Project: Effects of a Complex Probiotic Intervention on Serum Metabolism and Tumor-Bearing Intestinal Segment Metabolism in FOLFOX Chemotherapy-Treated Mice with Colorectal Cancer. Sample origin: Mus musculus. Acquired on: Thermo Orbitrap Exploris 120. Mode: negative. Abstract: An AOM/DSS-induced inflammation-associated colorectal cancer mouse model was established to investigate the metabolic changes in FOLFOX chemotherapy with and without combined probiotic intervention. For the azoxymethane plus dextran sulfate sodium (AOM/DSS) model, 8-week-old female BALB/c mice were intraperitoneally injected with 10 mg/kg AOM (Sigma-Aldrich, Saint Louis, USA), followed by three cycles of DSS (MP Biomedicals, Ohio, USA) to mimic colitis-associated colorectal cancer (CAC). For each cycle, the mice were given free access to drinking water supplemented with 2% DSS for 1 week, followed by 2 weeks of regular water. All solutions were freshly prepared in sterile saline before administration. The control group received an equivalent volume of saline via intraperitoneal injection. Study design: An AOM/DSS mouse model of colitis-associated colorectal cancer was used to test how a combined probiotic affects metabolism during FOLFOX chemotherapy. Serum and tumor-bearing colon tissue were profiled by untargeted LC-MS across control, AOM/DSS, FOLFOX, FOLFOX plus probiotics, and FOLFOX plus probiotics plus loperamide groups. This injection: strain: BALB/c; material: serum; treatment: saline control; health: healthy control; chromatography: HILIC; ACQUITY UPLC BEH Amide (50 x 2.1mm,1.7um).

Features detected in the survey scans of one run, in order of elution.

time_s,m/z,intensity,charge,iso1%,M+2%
76,841.996,1.3e5,-,-,-
76,820.336,1.2e5,-,-,-
76,947.336,1.0e5,-,-,-
76,202.108,1.0e5,-,-,-
76,383.483,9.4e4,-,-,-
76,694.332,8.2e4,-,-,-
77,1051.013,3.3e5,-,-,-
77,802.002,2.8e5,-,-,-
77,800.670,2.2e5,-,-,-
77,329.481,2.0e5,-,-,-
77,409.985,1.9e5,-,-,-
77,786.332,1.8e5,-,-,-
77,657.998,1.6e5,-,-,-
77,605.661,1.6e5,-,-,-
77,355.983,1.6e5,-,-,-
77,517.322,1.6e5,-,-,-
77,301.981,1.6e5,-,-,-
77,157.027,1.5e5,-,-,-
77,732.496,1.4e5,-,-,-
77,248.979,1.4e5,-,-,-
77,819.669,1.3e5,-,-,-
77,660.661,1.3e5,-,-,-
77,550.660,1.2e5,-,-,-
77,821.002,1.2e5,-,-,-
77,836.338,1.2e5,-,-,-
77,489.489,1.1e5,-,-,-
77,624.660,1.0e5,-,-,-
77,675.000,9.1e4,-,-,-
77,621.997,8.8e4,-,-,-
77,1174.266,8.2e4,-,-,-
77,426.321,8.2e4,-,-,-
77,481.322,7.5e4,-,-,-
77,293.053,1.4e5,-,-,-
77,463.986,1.3e5,-,-,-
77,623.328,1.1e5,-,-,-
78,659.995,1.7e5,-,-,-
78,606.326,1.4e5,-,-,-
78,1025.012,1.2e5,-,-,-
78,839.254,9.0e4,-,-,-
79,1052.678,4.8e5,-,-,-
79,872.674,3.2e5,1,32,-
79,1079.759,1.1e5,-,-,-
79,480.308,8.1e4,-,-,-
79,292.069,1.6e5,-,-,-
79,323.088,1.3e5,-,-,-
79,1018.339,1.1e5,-,-,-
79,948.249,1.1e5,-,-,-
79,606.992,9.8e4,-,-,-
79,908.673,7.8e4,-,-,-
80,1009.762,1.7e5,-,-,-
80,1174.763,9.7e4,-,-,-
80,924.344,9.6e4,-,-,-
80,698.659,9.0e4,-,-,-
81,838.670,5.5e5,-,-,-
81,837.504,3.8e5,-,-,-
81,926.342,2.4e5,-,-,-
81,604.995,1.5e5,-,-,-
81,782.504,1.2e5,-,-,-
81,906.753,1.0e5,-,-,-
81,983.004,7.8e4,-,-,-
81,980.010,4.9e5,-,-,-
81,1051.679,1.7e5,-,-,-
81,1050.347,1.3e5,-,-,-
81,976.681,1.2e5,-,-,-
81,781.006,1.0e5,-,-,-
81,1131.016,9.8e4,-,-,-
81,1024.015,8.9e4,-,-,-
81,1183.521,8.7e4,-,-,-
81,1171.516,8.6e4,-,-,-
82,1171.268,1.9e5,-,-,-
82,941.013,1.4e5,2,140,-
82,1091.267,1.3e5,-,-,-
82,889.009,9.3e4,-,-,-
82,1156.520,9.2e4,-,-,-
83,1013.756,1.1e5,-,-,-
83,587.328,1.0e5,-,-,-
83,1026.012,9.8e4,-,-,-
83,229.047,1.2e6,1,8,-
83,930.758,3.0e5,-,-,-
83,697.993,1.7e5,-,-,-
83,942.259,1.0e5,-,-,-
83,804.665,8.4e4,-,-,-
83,1147.263,7.9e4,-,-,-
84,944.009,8.7e5,-,-,-
84,1014.013,3.6e5,-,-,-
84,946.254,2.6e5,-,-,-
84,125.946,2.3e5,-,-,-
84,932.755,2.0e5,-,-,-
84,1080.511,1.5e5,-,-,-
84,1063.268,1.1e5,-,-,-
84,182.949,7.7e4,-,-,-
85,979.344,4.7e5,-,-,-
85,819.003,1.3e5,-,-,-
85,127.943,8.1e4,-,-,-
85,1103.518,1.7e5,-,-,-
85,1158.518,1.6e5,-,-,-
85,809.535,1.3e5,-,-,-
85,678.994,1.0e5,-,-,-
85,1049.681,9.5e4,-,-,-
85,639.664,8.9e4,-,-,-
